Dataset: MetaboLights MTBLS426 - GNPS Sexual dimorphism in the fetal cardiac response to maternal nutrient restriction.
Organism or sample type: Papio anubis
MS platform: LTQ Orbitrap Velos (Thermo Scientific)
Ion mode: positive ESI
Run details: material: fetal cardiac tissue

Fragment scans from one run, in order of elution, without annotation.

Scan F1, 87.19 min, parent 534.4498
mz_values = [209.0123, 219.1168, 222.2492, 252.2937, 309.2571, 343.3843, 348.2193, 350.3224, 351.0467, 365.2167, 370.9934, 376.9122, 383.3512, 389.0692, 392.0995, 399.2476, 416.3984, 431.6887, 434.5115, 439.3167, 446.4854, 447.2901, 449.2636, 452.5381, 453.3519, 458.5605, 474.3596, 475.3031, 476.3055, 480.5830, 481.5543, 498.3575, 499.5182, 516.6041, 517.5596, 526.0500];
intensity_values = [6, 5, 7, 7, 11, 5, 7, 8, 5, 7, 6, 8, 5, 7, 6, 5, 10, 9, 7, 7, 15, 10, 12, 11, 7, 12, 37, 37, 44, 8, 8, 11, 6, 100, 71, 7];

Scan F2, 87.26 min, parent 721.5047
mz_values = [283.1754, 337.3270, 338.2990, 373.3162, 395.2237, 421.5084, 465.4234, 479.4019, 511.1240, 531.5724, 537.4781, 551.5624, 557.4778, 574.4205, 575.6639, 588.7600, 593.3600, 595.5734, 613.6165, 619.7793, 634.5224, 636.3128, 637.2697, 639.6046, 657.3626, 661.5850, 662.6156, 663.6387, 668.4086, 675.5425, 678.9018, 694.9493, 703.0740, 703.7466, 704.6163, 713.9361];
intensity_values = [9, 7, 11, 13, 11, 9, 21, 13, 15, 8, 7, 11, 7, 19, 8, 11, 9, 12, 15, 11, 12, 38, 8, 9, 10, 100, 17, 10, 12, 9, 13, 15, 26, 43, 16, 14];

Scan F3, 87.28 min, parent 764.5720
mz_values = [184.0394, 295.1740, 320.1779, 372.1625, 382.2904, 384.1123, 404.2877, 413.2181, 467.4022, 472.3586, 491.5701, 493.4274, 521.5273, 549.6837, 565.4698, 578.0001, 580.4443, 597.9937, 603.7039, 618.3552, 623.6658, 660.9041, 669.7259, 679.4253, 696.1742, 704.6017, 705.4117, 706.4906, 707.6082, 708.6750, 720.7103, 732.8330, 735.1765, 745.8640, 746.7728, 747.7673];
intensity_values = [26, 18, 14, 11, 12, 15, 14, 33, 38, 12, 21, 19, 44, 15, 12, 14, 21, 14, 22, 10, 59, 14, 11, 60, 11, 51, 19, 44, 27, 10, 34, 16, 15, 11, 100, 25];

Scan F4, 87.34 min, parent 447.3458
mz_values = [85.0421, 99.1140, 141.0262, 148.9612, 289.0658, 307.1386];
intensity_values = [25, 20, 81, 7, 100, 39];

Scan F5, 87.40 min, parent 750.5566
mz_values = [227.0603, 283.2698, 363.3004, 364.4259, 387.1037, 389.4228, 390.3621, 479.4092, 480.3157, 492.6508, 522.2906, 541.6429, 551.4880, 563.4232, 565.3398, 591.7540, 609.5306, 612.6932, 626.8978, 637.3268, 640.1844, 645.4575, 648.7412, 665.6014, 666.4655, 687.5620, 689.9671, 690.8253, 692.5975, 704.6153, 706.4631, 707.7287, 731.9362, 732.8495, 733.9058, 741.8328];
intensity_values = [9, 16, 12, 28, 10, 9, 45, 10, 10, 15, 9, 10, 10, 15, 18, 13, 10, 11, 11, 10, 16, 15, 14, 39, 21, 16, 9, 31, 26, 11, 24, 16, 19, 100, 27, 20];

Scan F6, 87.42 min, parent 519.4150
mz_values = [123.1625, 213.2145, 255.2323, 293.2899, 301.3585, 310.2404, 337.2412, 345.2350, 355.1879, 372.4206, 385.2370, 387.4374, 389.3030, 392.8086, 395.8849, 400.0270, 403.4589, 409.6561, 417.4418, 427.3167, 434.3653, 437.4591, 446.5089, 447.4188, 457.5301, 459.2454, 460.9934, 473.5200, 475.4904, 477.5197, 483.5058, 484.5034, 489.5199, 501.5120, 502.4934, 511.0771];
intensity_values = [8, 8, 10, 12, 6, 7, 10, 11, 7, 6, 13, 8, 15, 13, 6, 8, 8, 6, 5, 14, 13, 17, 8, 10, 14, 60, 22, 9, 6, 14, 25, 8, 6, 100, 21, 25];

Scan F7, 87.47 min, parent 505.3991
mz_values = [211.2708, 267.1714, 311.0202, 351.2741, 361.2579, 371.2770, 375.2080, 403.3944, 417.3056, 420.0768, 431.4066, 445.4251, 447.3661, 449.5055, 459.3513, 461.3604, 463.2213, 487.4851, 488.3861, 497.0171];
intensity_values = [5, 4, 6, 9, 6, 5, 4, 12, 10, 10, 8, 18, 24, 5, 8, 4, 12, 100, 33, 31];

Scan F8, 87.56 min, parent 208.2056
mz_values = [166.0862, 190.1592, 208.2057];
intensity_values = [1, 1, 100];

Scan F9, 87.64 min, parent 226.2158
mz_values = [95.1163, 116.1444, 140.9788, 155.1244, 164.0665, 165.1180, 166.0763, 167.1027, 168.9935, 180.1294, 181.1289, 182.1918, 183.1624, 185.0256, 193.2398, 198.2263, 208.1437];
intensity_values = [11, 5, 9, 14, 8, 4, 73, 48, 12, 9, 27, 6, 15, 8, 9, 11, 100];

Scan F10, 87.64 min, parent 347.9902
mz_values = [99.1086, 109.1010, 141.0131, 179.0266, 219.9856, 288.9808, 342.1530];
intensity_values = [67, 84, 73, 95, 85, 100, 77];

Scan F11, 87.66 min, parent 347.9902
mz_values = [139.0523, 167.1786, 179.1427, 190.1661, 193.1668, 195.1511, 199.0800, 207.9929, 209.1470, 219.1920, 223.2594, 231.2431, 247.1656, 261.2737, 266.1735, 266.9989, 287.2253, 289.1945, 291.1879, 303.1739, 307.1071, 313.3311, 321.1713, 330.2880, 331.3672];
intensity_values = [12, 6, 4, 10, 8, 19, 6, 9, 12, 9, 8, 8, 9, 7, 5, 5, 8, 11, 21, 13, 8, 6, 12, 23, 100];

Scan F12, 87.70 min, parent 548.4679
mz_values = [150.9082, 171.0674, 264.2281, 277.3008, 305.2070, 306.3157, 368.2957, 376.4127, 408.8399, 418.4792, 419.4072, 442.1853, 461.7074, 463.3759, 464.1831, 465.7502, 466.4133, 471.3857, 475.2503, 480.7239, 482.7372, 487.8958, 489.4493, 490.5219, 491.4566, 504.4318, 505.4346, 512.5587, 513.6017, 520.5988, 523.5237, 530.0571, 530.8603, 531.6237, 540.1367, 541.0052];
intensity_values = [8, 9, 14, 8, 12, 28, 9, 7, 8, 17, 16, 11, 10, 19, 15, 8, 8, 13, 85, 10, 9, 14, 35, 8, 20, 11, 11, 14, 14, 10, 12, 25, 89, 100, 76, 10];

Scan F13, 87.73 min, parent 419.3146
mz_values = [85.0641, 106.8819, 109.0057, 113.0532, 126.9671, 148.9443, 166.9448, 179.0917, 195.1269, 255.2258, 265.2776, 271.1069, 275.1732, 279.2505, 289.1764, 293.2071, 307.2208, 313.2180, 321.2884, 327.3543, 331.1697, 334.0659, 335.2172, 339.3936, 345.3039, 349.4074, 359.3558, 360.3236, 361.2545, 363.2063, 375.2729, 376.3334, 377.3832, 383.1768, 401.3755, 402.2798];
intensity_values = [11, 7, 8, 8, 33, 23, 7, 6, 11, 7, 22, 5, 96, 8, 7, 19, 9, 6, 5, 8, 7, 6, 7, 8, 10, 9, 20, 6, 5, 9, 7, 5, 6, 6, 100, 17];

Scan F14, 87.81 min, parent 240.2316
mz_values = [86.0931, 98.1209, 100.0242, 155.1415, 166.0695, 178.1533, 179.1065, 180.1841, 180.9733, 181.9840, 182.8651, 194.1051, 196.1390, 200.0479, 206.1111, 212.1299, 222.2060, 223.0214];
intensity_values = [27, 4, 11, 6, 6, 8, 16, 36, 100, 41, 6, 5, 17, 9, 4, 9, 52, 30];

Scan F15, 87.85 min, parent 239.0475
mz_values = [127.1621, 133.0615, 137.0818, 177.0888, 179.0178, 181.1820, 195.1559, 196.1841, 197.1741, 203.2423, 221.2002];
intensity_values = [4, 8, 8, 7, 100, 22, 5, 17, 17, 24, 58];

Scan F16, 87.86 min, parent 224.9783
mz_values = [138.0003, 162.0003, 164.9222, 166.9571, 166.9780, 179.0267, 183.1126, 184.9682, 196.9655, 224.9787];
intensity_values = [4, 2, 1, 22, 1, 6, 2, 1, 1, 100];

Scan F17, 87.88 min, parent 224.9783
mz_values = [123.1014, 126.9934, 165.1158, 168.1352, 178.9586, 183.0592, 184.0499, 189.2296, 207.2258, 208.1301];
intensity_values = [9, 8, 12, 6, 89, 16, 19, 13, 100, 8];

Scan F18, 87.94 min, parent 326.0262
mz_values = [135.0424, 138.0429, 139.1031, 151.0232, 183.1570, 198.1826, 208.1865, 209.2271, 211.0665, 219.1251, 226.1644, 240.0203, 248.1357, 249.1794, 258.8182, 265.9588, 267.1551, 268.1389, 269.2022, 270.0367, 283.2952, 290.2265, 291.2026, 308.3025, 309.2439];
intensity_values = [5, 5, 10, 4, 5, 7, 12, 4, 6, 4, 5, 7, 4, 6, 5, 100, 29, 8, 5, 5, 5, 13, 24, 66, 32];

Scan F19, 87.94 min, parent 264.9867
mz_values = [221.9923, 222.9765, 223.9778, 224.9786, 264.9863];
intensity_values = [8, 100, 72, 27, 71];

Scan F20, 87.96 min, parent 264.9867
mz_values = [71.0784, 123.1371, 125.1483, 132.0846, 133.1409, 135.1257, 137.0789, 149.0812, 151.1670, 155.1782, 163.0577, 181.1399, 183.1365, 187.1979, 205.0813, 219.0715, 222.1927, 229.2169, 233.1740, 247.2611];
intensity_values = [4, 4, 4, 13, 18, 6, 7, 6, 8, 5, 5, 11, 4, 6, 23, 13, 5, 10, 4, 100];

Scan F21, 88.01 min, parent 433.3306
mz_values = [85.0502, 99.0815, 127.0127, 141.1060, 149.0056, 154.1064, 181.0326, 210.8846, 249.1578, 260.2501, 261.0200, 269.1320, 275.0676, 288.0307, 289.1934, 293.2081, 303.2746, 307.2716, 320.9826, 322.2515, 323.1061, 329.3506, 333.3218, 348.2012, 351.2188, 373.2196, 375.2681, 387.4229, 388.3477, 390.0007, 397.4023, 405.4087, 413.9640, 415.4774, 416.3951, 425.0660];
intensity_values = [29, 25, 70, 61, 22, 6, 6, 5, 9, 5, 5, 8, 100, 8, 72, 31, 5, 37, 38, 13, 33, 6, 7, 7, 8, 26, 32, 7, 5, 8, 10, 7, 6, 65, 43, 17];

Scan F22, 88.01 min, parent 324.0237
mz_values = [222.9763, 264.0028, 264.9867];
intensity_values = [18, 44, 100];

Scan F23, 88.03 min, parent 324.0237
mz_values = [109.0532, 179.1063, 180.2125, 183.1547, 210.1955, 224.2190, 235.2927, 236.2288, 242.1403, 246.1688, 248.2256, 253.2923, 261.1644, 262.1735, 263.1033, 264.1597, 265.0705, 266.1490, 281.2184, 282.2809, 289.3557, 296.3515, 305.2981, 306.3255, 307.2137];
intensity_values = [5, 13, 13, 5, 11, 7, 13, 7, 5, 5, 13, 7, 7, 7, 7, 33, 39, 11, 8, 12, 4, 5, 26, 100, 34];

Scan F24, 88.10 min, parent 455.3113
mz_values = [165.1789, 174.9550, 247.0626, 253.1018, 259.1309, 270.9211, 273.2875, 283.2068, 295.0342, 315.0782, 325.3268, 329.2776, 341.3766, 348.9618, 351.3452, 365.3095, 369.2980, 370.0054, 371.2571, 373.1923, 374.2447, 381.2129, 385.3498, 387.2523, 395.2419, 396.1863, 397.3069, 409.3160, 411.2334, 412.2999, 419.3100, 424.1380, 437.4937, 438.5143, 447.0368, 448.0486];
intensity_values = [7, 5, 5, 7, 6, 8, 6, 7, 7, 18, 25, 28, 5, 7, 5, 5, 6, 16, 28, 15, 6, 9, 6, 14, 46, 11, 38, 13, 5, 8, 7, 11, 100, 57, 20, 6];

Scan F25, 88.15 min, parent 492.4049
mz_values = [122.1424, 180.0275, 208.2573, 235.0254, 252.0741, 271.1114, 289.0894, 320.1945, 321.7369, 328.3170, 349.1954, 383.8540, 388.3503, 392.9362, 395.1203, 403.9546, 406.7844, 409.4065, 411.3703, 417.0442, 421.9879, 428.5150, 429.4323, 430.5020, 432.3207, 433.3383, 434.4445, 436.3417, 447.4373, 448.4142, 449.4233, 450.3129, 474.4729, 475.4417, 476.4763, 484.1008];
intensity_values = [5, 5, 7, 5, 5, 5, 7, 5, 5, 6, 17, 7, 8, 7, 6, 18, 8, 10, 7, 6, 6, 5, 6, 9, 52, 14, 27, 5, 38, 12, 11, 6, 100, 54, 14, 39];

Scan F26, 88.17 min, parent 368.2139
mz_values = [86.1166, 88.0331, 106.1133, 132.1258, 139.0852, 140.0274, 159.1106, 174.0838, 187.0631, 188.8336, 190.0201, 196.0800, 200.2373, 232.2247, 238.1152, 241.0435, 250.1359, 254.1192, 255.1762, 256.3052, 287.0419, 306.3217, 308.2390, 309.2173, 310.2380, 311.1239, 322.3164, 326.7735, 332.1226, 333.2589, 338.6927, 340.0872, 350.2652, 351.3376];
intensity_values = [5, 6, 27, 55, 6, 5, 5, 4, 8, 5, 5, 8, 5, 6, 7, 6, 8, 4, 6, 7, 22, 9, 37, 21, 23, 12, 8, 15, 11, 20, 7, 5, 100, 68];

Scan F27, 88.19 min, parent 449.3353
mz_values = [138.0008, 149.0232, 150.0264, 168.0966, 179.0264, 275.2828, 286.9763, 320.8029, 337.0417, 347.4038, 378.0370, 402.9751, 431.2516];
intensity_values = [35, 38, 43, 25, 100, 21, 26, 21, 25, 28, 22, 29, 31];

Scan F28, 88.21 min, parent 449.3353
mz_values = [84.9774, 99.0799, 141.0671, 149.1169, 179.0947, 289.1599, 290.2226, 291.2427, 307.2895, 308.3142, 309.2476, 315.3503, 347.3256, 379.2862, 389.3505, 390.1793, 391.1428, 392.3825, 407.2587, 408.4092, 413.4908, 414.3373, 431.4580, 432.4250, 433.3923];
intensity_values = [11, 12, 23, 5, 10, 13, 25, 35, 4, 19, 13, 5, 7, 5, 22, 7, 26, 8, 7, 4, 10, 5, 100, 14, 5];

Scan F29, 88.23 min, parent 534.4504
mz_values = [143.0101, 180.0888, 249.2842, 303.1810, 327.2363, 346.2087, 354.0244, 355.3222, 358.1719, 395.2562, 405.2905, 409.2008, 430.7207, 432.0983, 439.3635, 446.4063, 447.3285, 449.2341, 450.0273, 452.2845, 453.3158, 454.4424, 461.3825, 471.4252, 473.4092, 474.5010, 475.3774, 476.3749, 488.6925, 492.4368, 493.4684, 499.2992, 516.5362, 517.4970, 525.2606, 526.0342];
intensity_values = [5, 5, 6, 6, 6, 8, 6, 7, 6, 8, 14, 11, 6, 5, 8, 8, 12, 23, 5, 25, 6, 5, 6, 10, 11, 63, 25, 28, 11, 9, 10, 17, 100, 56, 23, 13];

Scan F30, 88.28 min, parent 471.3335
mz_values = [135.0196, 163.1200, 181.1815, 245.2881, 265.1556, 270.3177, 283.1799, 287.2122, 288.8757, 323.3629, 329.3897, 330.1914, 331.2965, 333.3279, 339.3032, 355.1831, 379.4549, 381.3060, 383.3683, 385.1036, 386.1370, 403.1304, 404.9570, 409.4582, 411.2798, 412.3878, 413.3274, 414.0679, 414.9465, 419.8706, 435.3377, 439.4216, 453.4025, 454.4126, 462.6577, 463.3246];
intensity_values = [11, 10, 10, 11, 9, 24, 17, 13, 13, 9, 19, 17, 10, 14, 14, 32, 11, 9, 40, 15, 11, 9, 9, 12, 96, 17, 27, 13, 14, 9, 16, 12, 100, 64, 54, 13];

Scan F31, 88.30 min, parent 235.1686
mz_values = [118.0842, 161.0858, 189.2064, 193.0787, 217.1801];
intensity_values = [100, 5, 4, 17, 48];

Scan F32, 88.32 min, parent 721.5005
mz_values = [253.0078, 311.2478, 339.3409, 357.2226, 393.2267, 397.3268, 448.3234, 477.3616, 527.4722, 531.2650, 533.6154, 548.2649, 552.7186, 568.2518, 575.3323, 595.5484, 597.8643, 603.0708, 604.2974, 607.5342, 621.8562, 636.1749, 641.7530, 661.1230, 661.7543, 662.6750, 663.6232, 665.4584, 685.8707, 687.3446, 689.4659, 692.2175, 703.6655, 704.6013, 705.3524, 713.6725];
intensity_values = [7, 9, 7, 7, 14, 15, 7, 9, 21, 7, 12, 9, 7, 7, 16, 12, 7, 11, 7, 10, 14, 20, 8, 16, 60, 19, 34, 17, 8, 15, 14, 16, 100, 31, 10, 8];

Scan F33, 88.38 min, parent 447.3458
mz_values = [85.0443, 99.0329, 141.0135, 149.0258, 289.0855, 307.1692];
intensity_values = [22, 17, 78, 7, 100, 31];

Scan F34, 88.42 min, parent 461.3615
mz_values = [83.1031, 85.0583, 99.0482, 113.1050, 141.0765, 148.9937, 155.1780, 179.0543, 287.7577, 289.2323, 301.0458, 303.2073, 307.2423, 308.0117, 321.2846, 376.1602, 379.1905, 399.2243, 401.2383, 403.2660, 404.3148, 405.3964, 419.2427, 425.8437, 443.3539, 444.4071, 452.3825, 453.1387];
intensity_values = [7, 32, 44, 8, 86, 12, 50, 5, 5, 100, 9, 69, 30, 5, 17, 8, 7, 4, 17, 40, 6, 6, 9, 8, 70, 16, 5, 9];

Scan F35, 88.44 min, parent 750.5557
mz_values = [223.0377, 263.1519, 266.2079, 275.2095, 283.3232, 325.1973, 360.1291, 361.3458, 387.2540, 390.3916, 395.3444, 465.4224, 479.5183, 487.4959, 521.3448, 541.3591, 561.5723, 603.5577, 626.5072, 629.7683, 631.6100, 652.5076, 662.8631, 663.6845, 665.4238, 690.3957, 691.2986, 692.1931, 692.8002, 693.7223, 707.7775, 714.4543, 715.8697, 731.8653, 732.6748, 733.7648];
intensity_values = [9, 9, 16, 18, 9, 14, 11, 14, 16, 80, 13, 14, 27, 10, 15, 11, 12, 9, 26, 10, 13, 12, 37, 23, 17, 34, 33, 11, 15, 12, 31, 30, 10, 13, 100, 23];

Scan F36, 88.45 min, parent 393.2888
mz_values = [112.9635, 138.0000, 149.0231, 150.0262, 155.0094, 161.9989, 179.0267, 190.8677, 320.6794, 335.1617, 335.2997, 351.3156, 393.2920];
intensity_values = [5, 12, 17, 19, 7, 5, 28, 4, 5, 6, 8, 5, 100];

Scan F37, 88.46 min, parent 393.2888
mz_values = [123.0608, 148.9540, 150.0179, 150.9229, 155.0137, 164.0760, 167.1601, 169.0128, 178.9858, 181.0671, 199.1786, 205.0468, 235.1475, 253.1590, 261.1648, 275.2437, 280.2699, 281.3338, 287.0515, 289.1653, 290.3073, 293.2597, 305.2209, 307.3270, 311.2561, 315.6965, 319.3010, 332.2099, 333.2815, 335.2617, 349.3844, 351.3305, 365.3099, 375.3320, 376.1317, 384.3109];
intensity_values = [4, 40, 32, 25, 15, 6, 7, 5, 22, 5, 6, 6, 4, 4, 8, 7, 27, 25, 7, 8, 6, 10, 17, 10, 16, 5, 22, 5, 37, 12, 8, 11, 10, 100, 24, 13];

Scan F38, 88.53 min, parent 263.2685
mz_values = [132.1382, 179.0272, 205.0063, 220.9746, 222.9764];
intensity_values = [100, 4, 9, 8, 25];

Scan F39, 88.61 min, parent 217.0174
mz_values = [59.0819, 81.0452, 147.0853, 155.0363, 157.1350, 158.0668, 159.1607, 161.1618, 173.1743, 176.1670, 180.1964, 199.1213, 199.7731];
intensity_values = [27, 5, 22, 10, 100, 52, 11, 6, 22, 8, 9, 70, 16];

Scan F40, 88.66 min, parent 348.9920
mz_values = [93.0532, 104.9921, 109.1004, 173.9654, 232.7861, 270.8345, 288.9777];
intensity_values = [47, 57, 100, 54, 56, 64, 84];
